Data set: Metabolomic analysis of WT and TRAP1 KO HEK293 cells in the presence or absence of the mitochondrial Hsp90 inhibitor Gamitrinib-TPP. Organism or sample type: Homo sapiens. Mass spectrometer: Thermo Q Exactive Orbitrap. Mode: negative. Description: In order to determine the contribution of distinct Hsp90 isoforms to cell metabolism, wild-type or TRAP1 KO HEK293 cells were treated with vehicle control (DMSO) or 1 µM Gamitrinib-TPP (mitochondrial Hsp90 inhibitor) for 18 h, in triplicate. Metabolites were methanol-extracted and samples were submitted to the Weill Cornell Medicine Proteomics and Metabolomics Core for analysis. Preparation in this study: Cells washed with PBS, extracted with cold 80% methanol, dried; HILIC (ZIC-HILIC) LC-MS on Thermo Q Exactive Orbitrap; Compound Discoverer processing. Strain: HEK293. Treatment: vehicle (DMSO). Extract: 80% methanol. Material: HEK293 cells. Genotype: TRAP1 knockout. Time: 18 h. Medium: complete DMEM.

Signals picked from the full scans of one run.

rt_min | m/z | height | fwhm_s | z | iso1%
9.15 | 155.035 | 2.7e4 | 58 | - | -
9.17 | 202.987 | 8.3e4 | 178 | - | -
9.17 | 238.025 | 8.0e4 | 19 | - | -
9.17 | 176.002 | 7.0e4 | 19 | - | -
9.17 | 361.007 | 5.3e4 | 24 | - | -
9.17 | 265.044 | 5.1e4 | 16 | - | -
9.17 | 256.094 | 4.5e4 | 12 | - | -
9.17 | 155.009 | 3.5e4 | 19 | - | -
9.17 | 421.078 | 3.2e4 | 11 | - | -
9.17 | 399.096 | 3.0e4 | 10 | - | -
9.17 | 220.996 | 3.0e4 | 89 | - | -
9.17 | 284.030 | 2.5e4 | 48 | - | -
9.17 | 144.981 | 2.5e4 | 138 | - | -
9.19 | 383.123 | 1.9e5 | 12 | 1 | 22
9.19 | 366.055 | 1.1e5 | 21 | - | -
9.19 | 405.104 | 9.5e4 | 12 | 1 | 23
9.19 | 278.044 | 8.7e4 | 18 | - | -
9.19 | 360.047 | 6.2e4 | 20 | - | -
9.19 | 354.032 | 5.8e4 | 16 | - | -
9.19 | 182.071 | 5.1e4 | 14 | - | -
9.19 | 423.175 | 3.9e4 | 14 | - | -
9.19 | 240.022 | 3.8e4 | 15 | - | -
9.19 | 324.044 | 3.0e4 | 20 | - | -
9.19 | 502.062 | 2.4e4 | 19 | - | -
9.21 | 344.073 | 3.1e5 | 20 | - | -
9.21 | 284.052 | 1.4e5 | 19 | 1 | 14
9.21 | 276.054 | 7.8e4 | 18 | - | -
9.21 | 202.049 | 7.5e4 | 19 | - | -
9.21 | 448.058 | 6.4e4 | 21 | - | -
9.21 | 420.059 | 4.8e4 | 19 | - | -
9.21 | 382.029 | 4.6e4 | 19 | - | -
9.21 | 140.010 | 2.8e4 | 76 | - | -
9.23 | 248.054 | 4.7e4 | 15 | - | -
9.23 | 300.025 | 4.2e4 | 18 | - | -
9.23 | 320.028 | 3.3e4 | 20 | - | -
9.26 | 189.041 | 2.0e5 | 15 | - | -
9.26 | 124.991 | 1.3e5 | 22 | - | -
9.26 | 171.078 | 2.8e4 | 22 | - | -
9.30 | 135.045 | 1.0e5 | 26 | - | -
9.30 | 114.031 | 5.4e4 | 21 | - | -
